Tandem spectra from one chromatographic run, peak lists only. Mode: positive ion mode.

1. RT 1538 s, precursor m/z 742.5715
Mass	I (%)
107.1075	4
109.0961	9
273.2441	6
275.2610	9
305.2754	5
309.1877	5
316.1169	4
337.1924	4
337.3025	5
338.0988	5
343.1436	8
344.1423	5
351.3130	4
353.2130	5
382.3333	6
401.2534	5
407.1106	5
423.3057	35
424.1114	6
424.3106	19
425.3367	4
459.2926	8
461.2878	6
498.2605	4
577.4895	5
583.0159	5
601.4559	5
656.2122	4
683.2252	5
707.5256	73
708.5255	39
709.1816	5
709.5201	9
722.2066	8
740.2552	47
742.5653	100

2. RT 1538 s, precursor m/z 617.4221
Mass	I (%)
95.0824	12
109.0925	11
113.0550	11
117.0773	13
121.0585	24
133.0872	21
259.1691	11
273.2363	14
277.2747	11
289.1432	19
291.2285	51
292.2544	25
293.1905	12
293.6930	13
295.2014	19
309.1852	22
313.2077	46
321.1521	29
335.2669	18
343.1295	34
347.1564	14
362.2623	14
375.0535	14
385.1483	14
439.2771	14
447.2549	13
458.2296	15
491.2841	37
523.4223	43
529.3714	17
561.2822	24
573.3884	16
573.5118	16
601.4228	28
615.3099	13
617.4188	100

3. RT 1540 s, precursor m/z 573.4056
Mass	I (%)
93.0671	30
105.0652	28
130.0377	29
133.0827	28
270.0307	35
291.2380	88
292.2593	33
297.2325	51
301.2714	54
309.1775	73
309.6962	34
311.0513	31
313.7480	40
319.1495	30
339.2142	29
339.7418	32
386.1813	32
423.3054	53
435.2209	27
436.5293	37
439.1151	42
444.2317	28
447.2807	39
450.2201	27
455.2109	38
457.3711	29
479.3965	28
492.1433	27
499.3298	28
503.2813	27
507.2324	29
523.1799	34
547.3580	37
557.2925	27
571.5004	34
573.3974	100

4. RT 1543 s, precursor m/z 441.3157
Mass	I (%)
95.0832	49
100.0706	45
107.0448	68
109.1110	54
129.0735	34
144.0938	57
145.0888	47
173.0692	39
275.2030	42
281.1910	59
286.9457	34
297.0997	36
297.2560	43
304.0216	57
307.2245	67
310.2926	38
311.0380	57
323.8902	46
324.0808	100
324.9071	36
325.0834	50
326.0837	70
342.3170	50
354.2152	51
368.2614	43
369.2919	67
374.3130	47
382.1386	50
383.1634	42
385.1566	38
386.2123	49
393.2809	51
405.2777	55
406.3202	37
410.2899	49
439.4455	38

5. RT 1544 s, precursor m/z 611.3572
Mass	I (%)
109.0968	1
114.0841	1
126.0840	1
133.0914	1
173.0674	1
259.0872	1
270.0249	2
270.1094	1
275.1135	1
282.0515	2
284.0701	1
287.2313	3
288.2404	2
307.2179	2
311.1215	2
316.1754	1
322.0740	1
327.2072	2
343.1337	1
381.3732	1
405.3303	1
415.2391	1
423.8639	1
464.1071	1
464.2709	1
476.3096	1
477.2556	1
545.3510	1
577.4943	2
579.7095	1
593.4355	2
595.4108	2
596.4649	3
609.1510	1
609.3550	2
611.3514	100

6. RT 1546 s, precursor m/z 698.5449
Mass	I (%)
109.0982	4
113.0559	4
120.0912	4
126.0357	5
154.0841	4
268.1089	4
275.2744	8
287.1616	6
297.1425	4
307.2750	6
330.1048	4
337.3045	6
346.1205	4
351.1976	4
353.2244	6
371.0982	4
371.2210	7
376.1568	4
415.2595	18
422.0297	4
423.3010	11
447.2928	4
450.8638	4
456.3179	4
470.4112	5
479.3110	6
556.3810	4
558.4584	4
591.3784	4
656.1759	4
663.5009	100
664.5037	33
665.2430	5
665.4928	13
683.4127	4
685.4437	4

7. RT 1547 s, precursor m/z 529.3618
Mass	I (%)
95.0917	18
101.0319	18
103.0544	20
106.0696	24
109.1038	20
111.0386	18
117.0971	22
119.0779	19
121.0581	62
127.0717	17
130.0409	20
134.0832	22
270.0294	24
278.0842	20
279.0757	19
289.2515	17
291.2326	100
297.1653	17
298.1679	18
307.2367	18
315.1815	25
316.1769	20
325.1504	18
336.1383	17
339.3144	28
346.2422	26
356.1374	19
403.2345	48
413.2872	19
429.1171	18
453.3296	18
483.3769	26
498.1486	17
511.5191	21
512.3403	24
527.3654	37

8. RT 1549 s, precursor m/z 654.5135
Mass	I (%)
109.0845	6
132.0513	5
178.1079	5
275.2659	6
283.1735	8
283.2671	7
291.2179	5
295.2396	5
296.9727	5
311.1308	9
316.1193	15
328.2039	4
331.1641	8
337.2975	16
340.3344	5
353.2257	6
371.2281	13
374.1183	5
381.3378	6
413.2940	5
416.2888	4
423.3198	6
460.1055	5
469.3480	5
479.3077	5
497.9817	12
575.4523	6
585.3665	5
602.7369	5
619.4730	100
620.1768	5
620.4858	24
621.4849	7
635.3356	7
639.4358	5
654.5082	43

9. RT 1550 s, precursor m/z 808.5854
Mass	I (%)
91.0483	10
95.0825	9
121.0613	16
135.0870	12
146.9775	10
193.1139	11
291.2301	46
307.1595	10
311.8861	10
313.2718	12
325.1216	10
331.0706	11
335.2484	16
338.2155	11
372.2719	12
379.9236	9
387.0293	9
435.3185	20
440.4135	9
445.2495	9
537.4941	19
538.2786	10
539.2938	17
551.4992	23
560.4749	11
604.5276	10
626.4970	10
695.4883	9
749.5453	16
750.5104	16
751.4960	13
793.1796	10
793.5296	100
794.5439	25
794.8159	9
806.1451	13

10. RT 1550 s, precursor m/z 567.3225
Mass	I (%)
105.0306	1
108.0876	2
262.1288	2
264.1789	1
270.0214	2
282.0789	2
283.1919	1
285.0715	2
287.1890	2
289.0945	2
301.1163	2
311.1230	2
314.3149	2
328.1333	2
332.0905	2
344.1531	2
346.7469	2
361.1870	2
365.1663	2
369.2188	3
371.2152	2
377.2501	2
388.1837	2
401.3404	1
421.3137	2
464.3651	2
506.1244	2
512.3386	2
515.4080	2
526.2516	1
531.4249	2
551.3995	2
564.3798	2
565.2807	6
565.4119	5
567.3287	100

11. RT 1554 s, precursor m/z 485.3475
Mass	I (%)
93.0633	54
103.0638	37
105.0785	30
110.0580	30
119.0935	45
121.0663	72
173.1262	25
273.2480	33
279.2578	30
289.2156	33
291.2337	67
292.2235	43
305.2455	59
306.1066	25
310.0511	30
311.2561	29
330.2350	24
331.1769	25
340.2407	22
342.1061	24
350.1576	28
359.2046	100
360.2020	25
378.0684	25
385.2616	32
415.2316	23
439.4067	32
441.3112	23
445.3298	26
450.2967	27
451.2105	24
452.1041	42
475.1364	32
482.5308	23
483.3397	60
483.5249	34

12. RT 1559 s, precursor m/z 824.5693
Mass	I (%)
93.0685	20
109.1337	22
202.0440	16
279.1803	22
297.2299	25
326.2772	19
343.1167	17
343.2256	22
347.1422	18
352.1055	19
355.1272	17
360.2061	17
367.2686	20
371.1324	23
372.0745	19
383.7272	18
388.1713	21
419.2683	23
423.3001	100
424.3018	76
426.3048	17
439.2820	17
473.3873	24
476.9113	17
480.3246	17
504.0650	20
545.2771	19
691.3739	71
713.1447	25
715.1879	18
746.1269	19
751.8212	20
795.2170	19
807.5283	32
808.5327	52
811.5814	28

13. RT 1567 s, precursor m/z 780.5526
Mass	I (%)
97.0667	3
103.0412	3
105.0707	3
119.0958	3
121.0673	3
278.7059	4
285.0672	3
305.2495	7
306.2582	3
309.2361	3
353.3468	3
371.2130	3
375.2419	4
382.1311	3
387.3001	3
395.7956	3
419.4421	3
423.3031	3
424.3033	3
436.3414	3
439.2155	3
479.2988	3
558.3832	3
558.8660	3
586.2441	3
598.4386	3
623.3524	5
627.4633	3
647.3275	3
671.8303	3
674.4837	3
726.9098	3
763.5129	12
764.5259	7
765.5013	3
780.5468	100

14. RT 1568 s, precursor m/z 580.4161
Mass	I (%)
95.0915	20
103.0460	19
113.1499	22
124.0853	18
165.9556	18
177.1148	23
270.0438	34
274.1700	17
275.1995	18
276.1610	17
291.0453	26
293.2168	28
296.7000	17
301.1384	45
309.1797	48
313.1429	21
331.2288	40
332.1167	28
341.0909	19
353.2225	20
365.3236	19
366.0845	19
366.3165	28
383.3319	100
384.3332	30
423.2146	34
431.0968	19
491.4068	20
495.8883	21
497.4273	17
505.2931	24
543.3185	21
546.2892	18
549.1378	25
578.3891	18

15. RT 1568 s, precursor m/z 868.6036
Mass	I (%)
119.0757	39
136.0985	46
141.1167	80
270.0686	41
285.9800	40
296.2446	36
305.2563	70
306.2475	64
338.2033	45
343.1349	100
344.2141	37
350.2834	34
357.0625	46
388.0665	37
403.1310	51
408.1288	34
414.3442	33
419.1508	63
421.3273	43
430.9816	46
441.3702	49
443.3071	43
446.1985	54
448.2382	43
515.2687	42
516.2375	40
552.3475	35
575.3073	47
605.3939	47
711.6426	39
735.3913	99
789.3831	40
836.4039	34
852.5782	95
853.5668	73
856.5834	37

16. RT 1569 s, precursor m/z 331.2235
Mass	I (%)
91.0450	2
92.0662	2
95.0819	4
98.9802	3
105.0733	3
107.0747	3
116.0528	1
120.1035	2
129.0629	3
171.1321	2
198.0331	3
216.1532	2
268.0769	2
278.2897	2
279.3271	1
294.2465	2
295.2126	3
312.0573	1
312.7811	1
312.8733	1
313.3015	5
314.2544	3
317.1689	2
329.0623	1
329.2457	2
329.7085	1
331.2244	100

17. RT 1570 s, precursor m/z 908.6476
Mass	I (%)
117.0860	86
134.0822	31
270.0280	36
287.2513	43
305.9624	38
306.9761	75
337.2351	56
343.1353	100
359.0446	40
364.9477	44
367.3587	43
374.1412	32
413.2661	35
423.3000	49
507.3039	32
560.3470	32
566.2307	38
581.1392	30
595.3943	57
602.2003	40
607.2147	37
613.2814	30
663.2850	43
664.2682	40
732.9652	46
740.6157	45
752.4225	33
794.5068	36
813.4492	39
843.5536	40
867.3986	35
892.3902	40
892.5991	76
893.6273	56
893.8082	32
895.5676	58

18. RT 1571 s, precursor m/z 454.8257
Mass	I (%)
91.0584	6
97.0618	5
103.0527	13
107.0420	4
107.0856	4
110.1034	4
111.0697	6
119.0430	4
119.1074	7
121.0629	12
126.0969	5
131.1679	5
133.0830	13
257.2404	4
283.1724	10
289.1887	4
291.2336	37
301.2811	4
315.1828	100
327.2154	4
331.2293	5
335.2734	5
343.1212	17
344.1293	5
346.3603	5
355.2658	4
358.2974	7
395.2789	6
397.3133	6
409.2207	5
417.2322	4
419.3744	4
432.1776	5
441.3163	26
441.4309	7
453.3156	19

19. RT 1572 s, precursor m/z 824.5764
Mass	I (%)
129.0467	6
163.1415	6
261.2180	9
295.2347	7
298.1762	9
307.3265	5
310.0558	6
332.2546	7
343.1407	15
347.1750	5
347.7881	6
353.2193	8
353.3402	5
367.2679	6
376.2503	7
384.1576	7
397.2457	8
423.3070	17
424.3044	20
425.1996	9
425.3877	5
427.2122	5
447.2498	6
459.2289	6
460.2374	6
482.3552	6
591.2984	6
644.2424	6
690.4620	6
691.4138	14
764.5536	6
807.5353	15
808.5355	26
809.5302	9
811.5897	6
824.5671	100

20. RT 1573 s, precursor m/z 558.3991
Mass	I (%)
91.0508	35
98.0721	37
105.0684	80
109.0947	63
117.0862	42
127.1699	43
131.0784	37
133.0854	100
265.1718	37
272.2596	35
273.1417	45
277.1258	36
281.2168	39
289.2169	41
293.9824	43
299.2492	36
299.7226	48
309.1810	63
312.2366	36
327.2050	37
343.1166	41
353.3130	41
362.7341	40
371.2414	46
375.4338	45
398.2498	42
417.2217	36
423.3089	84
463.2502	36
523.3552	50
525.8476	45
537.3965	78
539.4063	86
547.3221	41
555.3532	42
556.4632	71

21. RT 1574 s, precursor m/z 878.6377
Mass	I (%)
277.9589	51
293.2744	53
294.2033	51
297.0762	61
338.0732	63
343.1237	61
344.1312	39
413.1295	42
427.4728	61
433.2506	79
456.2895	47
458.3359	60
465.2048	53
479.2323	49
490.2396	61
491.0745	39
504.8231	33
515.1744	56
534.9994	68
541.2876	46
573.3942	86
577.5153	72
584.3374	53
585.3950	42
633.3383	44
633.4856	51
663.2397	42
680.3516	54
701.4629	53
745.9070	42
747.4261	39
771.1935	37
810.3529	53
836.0771	42
862.5254	40
863.6062	100

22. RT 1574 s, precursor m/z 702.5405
Mass	I (%)
130.0327	3
184.0735	3
281.0743	5
301.2499	3
309.1847	7
315.2805	4
333.1655	3
334.2020	4
353.1483	4
359.0872	3
360.7622	3
373.1871	3
375.2583	4
376.2347	4
377.3204	3
394.2878	3
396.2029	3
411.2663	3
415.2367	3
423.3011	7
439.0937	3
453.2393	4
465.3792	3
471.2798	3
486.2590	3
509.1307	3
563.4887	10
564.5007	4
623.2120	3
667.5416	3
685.5171	15
686.5094	14
688.5084	3
699.4047	3
700.5074	8
702.5387	100

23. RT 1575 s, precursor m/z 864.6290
Mass	I (%)
111.1191	54
125.0945	33
133.0784	43
149.0982	37
270.0271	45
271.0363	46
283.1747	44
291.0627	42
305.2439	100
327.1847	36
329.0360	35
339.2766	72
343.1402	68
354.2920	59
371.2441	38
393.3778	38
454.1535	37
504.2979	44
527.2799	36
542.2420	58
566.5004	60
573.3475	32
582.0800	35
594.5755	32
602.4299	35
605.1522	42
617.4315	40
619.3030	32
664.4796	40
793.0678	42
829.6749	35
848.6229	74
850.6119	53
851.5664	92
852.5317	54
854.5043	59

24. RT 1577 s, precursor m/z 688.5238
Mass	I (%)
133.0844	10
287.1469	4
288.3039	3
305.2404	4
309.1826	4
327.2089	5
343.1284	4
344.1305	2
349.2748	3
353.2184	4
381.7744	2
392.9288	3
397.2151	2
408.9395	2
440.1282	3
441.2962	3
459.2778	4
503.3054	90
504.3105	25
504.4486	4
505.3741	4
524.3506	3
549.4831	5
550.4822	3
551.4990	10
571.4097	8
575.3367	2
589.4272	16
590.4305	7
599.4102	2
606.3900	3
665.4180	2
671.4883	6
672.5048	6
675.4612	20
688.5189	100

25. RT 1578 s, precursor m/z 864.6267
Mass	I (%)
108.0778	39
109.0989	32
117.0898	42
118.0919	42
121.0594	68
130.0376	33
133.0866	62
147.1105	43
152.0181	35
241.7469	33
270.0169	40
310.1841	50
317.2562	37
340.2823	37
347.3469	52
356.7558	35
364.3331	34
367.7837	46
371.0850	49
395.2615	33
423.3031	33
440.2294	37
485.3153	33
537.3625	41
567.2521	36
571.4254	35
618.9907	38
621.3763	36
634.3531	35
669.3639	37
783.3287	38
834.4047	47
848.6019	73
849.6335	100
851.5594	72
864.6266	68

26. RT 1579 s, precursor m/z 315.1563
Mass	I (%)
91.0427	11
114.8749	5
119.0566	11
122.0770	8
123.0263	8
148.0682	8
149.0632	9
254.0746	9
261.1777	8
261.8395	4
279.2481	8
281.2137	8
284.0792	45
286.1674	8
297.0640	7
299.0623	11
313.3639	23
315.1548	100

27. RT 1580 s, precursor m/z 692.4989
Mass	I (%)
105.0635	2
109.0962	2
119.0836	2
133.0838	2
267.2611	1
287.1453	2
305.2483	7
306.2497	3
309.1919	1
312.1009	2
317.2417	1
353.2271	2
359.2068	2
369.2366	1
378.2621	1
397.2776	2
401.0762	2
403.2308	2
421.3489	1
439.2993	1
503.3125	2
535.3337	2
551.4977	11
552.4995	4
571.4264	2
572.4318	2
617.4117	1
631.4459	2
673.4520	2
675.4672	33
676.4622	15
677.4804	3
679.4901	1
689.5097	6
690.5401	2
692.4899	100

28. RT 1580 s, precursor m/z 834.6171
Mass	I (%)
131.0405	7
145.0617	8
294.2223	5
309.1799	9
310.1985	5
316.1556	9
331.2751	10
339.2771	14
343.2621	5
344.1210	6
352.1503	6
355.2241	14
363.1510	6
366.2184	6
368.1202	8
379.1454	6
379.3116	7
385.2646	5
393.7826	8
404.2890	6
411.3720	6
423.3054	12
428.2347	7
474.1644	6
537.3498	7
539.2781	13
541.3733	8
564.5028	6
577.4999	9
588.3415	10
651.4105	6
681.2177	6
804.5786	5
818.6124	20
819.6043	14
834.6135	100

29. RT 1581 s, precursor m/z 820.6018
Mass	I (%)
95.0836	5
117.0904	4
133.0838	12
147.0789	4
261.2333	5
273.2239	4
292.0642	4
302.2737	11
309.1826	5
310.2004	5
314.1349	4
345.1684	5
354.2078	4
407.3008	5
421.2981	5
423.3085	25
424.3451	4
441.2327	7
447.2777	4
485.2902	5
487.2565	4
497.2896	5
503.3134	5
566.4628	4
578.5141	4
605.2188	5
636.3733	7
710.4402	5
735.7613	5
787.3682	5
803.5762	13
804.5571	26
805.5526	7
807.2212	5
807.5342	27
820.5942	100

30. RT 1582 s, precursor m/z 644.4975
Mass	I (%)
111.0737	2
127.1497	2
131.0751	4
133.0806	9
263.9861	2
283.1649	4
291.2160	3
303.2296	2
305.2432	5
307.2772	2
309.1819	8
311.0602	2
315.1699	3
316.1959	3
321.1399	2
321.2438	6
327.1934	4
343.1290	7
347.1497	3
349.2590	2
353.2371	3
362.1671	3
397.2382	3
415.2671	5
459.2820	100
460.2823	22
461.2885	4
599.4513	2
607.3530	2
613.4097	3
627.4657	10
628.4636	5
631.4473	9
641.4261	3
642.4521	4
644.4906	51

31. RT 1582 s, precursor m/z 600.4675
Mass	I (%)
105.0651	9
128.0746	5
133.0878	12
149.0233	14
254.1311	6
267.0508	6
277.1074	5
290.2202	5
293.1731	20
303.6932	6
309.1870	6
315.1549	31
329.2268	5
337.1405	5
371.2411	8
411.3652	9
415.2571	100
416.2598	33
417.2474	15
417.8554	5
425.3107	5
427.9697	6
473.0829	5
490.9859	6
511.3913	5
529.3857	5
563.4841	5
566.3842	5
580.5181	5
583.4420	27
584.4410	7
587.4291	10
597.3761	5
598.3465	5
598.4929	6
600.4716	47

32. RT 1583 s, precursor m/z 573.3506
Mass	I (%)
91.0422	3
95.0808	3
101.0622	4
105.0689	100
106.0692	8
108.0530	3
109.1350	4
121.0622	5
130.0800	3
130.1550	3
131.0839	3
251.1625	4
267.1287	3
269.1549	3
279.1315	4
292.2189	7
306.2629	4
315.2967	4
327.1901	4
329.2007	7
355.1812	3
371.2316	8
372.2315	6
374.3584	4
423.0734	4
429.3096	3
458.4039	4
479.3826	4
536.4432	4
551.3265	4
553.4213	5
554.4291	13
555.4481	4
556.5953	4
570.4608	8
571.4212	4

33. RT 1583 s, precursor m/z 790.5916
Mass	I (%)
91.0482	2
103.0421	2
104.1382	2
135.0862	3
249.1157	2
283.1928	2
290.2060	2
291.2235	2
297.1509	2
307.2632	2
315.2231	2
321.3195	2
322.1715	2
346.1246	2
353.2194	2
370.2867	2
397.2463	2
408.2280	2
423.3051	2
468.4790	2
469.1448	2
529.3065	2
538.1029	2
591.3745	2
591.5237	2
592.5586	2
599.3381	2
618.7162	2
658.5767	2
690.4719	3
693.4493	3
703.0891	3
773.5587	10
774.5699	7
775.5789	3
790.5837	100

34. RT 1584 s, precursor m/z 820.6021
Mass	I (%)
89.0545	1
103.1061	2
117.0912	2
133.0780	2
161.1188	1
177.1245	1
261.2116	1
265.1613	1
301.2719	2
309.1700	1
353.2234	2
354.2130	1
361.0952	1
397.2542	1
398.2319	1
407.3169	1
421.3062	1
423.2966	5
441.2602	2
444.0340	1
503.4960	1
525.0134	1
540.0192	1
636.3677	1
715.5160	2
725.1752	1
759.5294	2
760.5522	2
800.3536	1
803.5844	10
804.5721	21
804.8018	1
805.5668	12
806.5425	1
807.5587	3
820.6001	100

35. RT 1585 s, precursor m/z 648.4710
Mass	I (%)
105.0665	3
107.0510	2
111.0428	3
119.0866	4
121.0675	4
130.0365	2
131.0671	3
133.0902	2
261.2122	3
277.2112	3
283.1790	2
305.2505	6
309.1821	4
315.1604	5
316.1949	5
319.0695	2
349.2723	12
357.2307	2
443.2658	3
459.2689	4
460.2819	11
461.2852	4
491.2777	6
492.2677	3
497.3359	3
509.4560	3
555.3861	3
587.4050	3
613.4201	2
614.4323	2
631.4410	62
632.4512	18
633.4294	5
645.4906	9
646.5205	3
648.4643	100

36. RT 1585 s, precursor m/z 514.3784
Mass	I (%)
89.0524	64
98.0936	37
118.0688	38
130.0426	45
133.0875	88
151.1561	28
277.2265	65
281.2079	30
296.2431	32
309.2113	31
315.2885	40
316.1045	45
321.2845	29
333.2394	36
340.2897	57
341.2898	49
343.1327	36
345.1872	32
357.2798	30
359.2123	55
371.2162	50
375.3219	30
377.3247	41
386.2599	30
399.2448	30
418.9772	29
441.2625	35
444.6759	39
462.2591	30
465.0056	35
473.1631	29
486.2878	30
487.3253	32
495.2869	30
499.3667	100
511.3629	47

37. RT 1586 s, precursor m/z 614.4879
Mass	I (%)
105.0702	15
109.0648	9
109.1107	8
124.1157	9
133.0793	13
266.0902	9
270.0681	8
291.2227	8
297.0743	8
315.2862	15
325.1053	9
327.2733	11
333.1710	11
335.2363	8
343.1279	17
344.2380	11
353.2242	8
354.2205	8
378.0523	8
405.1881	7
415.2518	52
416.2653	10
514.0969	9
555.1813	10
561.3422	8
563.4764	8
589.0257	9
595.4631	16
596.4434	14
596.9874	8
597.4688	100
598.4556	40
599.4645	15
608.8613	8
611.3265	10
612.4783	14

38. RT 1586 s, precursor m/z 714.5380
Mass	I (%)
101.0804	11
109.0587	11
243.2233	8
256.1597	11
268.1740	10
273.2019	14
279.1042	9
281.1425	13
294.8802	8
305.1183	16
309.2442	10
312.2681	8
316.1018	18
325.1996	12
330.2929	8
357.1986	12
375.2472	32
383.2454	14
394.2962	10
415.2774	15
419.3660	8
423.3282	9
424.3233	14
536.4800	9
577.5174	100
589.2194	9
604.3687	8
633.4745	15
634.4579	11
639.3295	8
697.5138	24
698.5294	18
710.6431	10
711.4997	9
711.6836	8
712.4518	36

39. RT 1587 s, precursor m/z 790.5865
Mass	I (%)
99.0600	2
103.0754	3
111.1118	2
113.0615	2
117.0827	6
131.0634	2
132.0739	2
133.0897	2
135.0947	3
264.1111	2
292.1439	2
298.8693	2
304.1781	2
310.1890	2
345.2370	2
351.1946	4
351.3003	2
369.1750	2
385.1245	2
407.3308	2
414.1550	2
423.3079	2
548.1754	2
563.4314	2
586.4331	2
599.3430	2
618.3785	2
630.2708	2
686.5228	2
716.4451	2
722.0311	2
750.1122	2
773.5671	9
774.5688	16
775.5651	4
790.5837	100

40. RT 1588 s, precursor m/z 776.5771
Mass	I (%)
89.0536	4
101.0522	2
103.0623	2
107.0819	1
133.0849	4
134.0802	1
144.0771	1
261.2308	2
301.1870	1
301.2672	2
304.8552	1
309.1905	3
310.2054	1
313.7303	1
322.0693	1
353.2156	1
389.3230	1
397.2493	2
423.3097	4
425.2680	1
447.1165	1
465.0625	1
469.1926	1
472.1891	1
473.1088	1
583.2479	1
591.3450	3
659.4798	1
680.5147	1
685.6447	1
759.5388	18
760.5504	10
761.5466	3
763.5295	6
773.6309	2
776.5694	100

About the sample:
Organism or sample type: Bacteria (unidentified marine isolate)
Mass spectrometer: micrOTOF-Q II
This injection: material: bacterial culture extract; extract: ethyl acetate; method: C18 reverse phase, ESI positive, micrOTOF-Q II; insecticidal activity class: B; medium: A1 liquid medium
Data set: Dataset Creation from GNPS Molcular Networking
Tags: Marine, Bacteria
Repository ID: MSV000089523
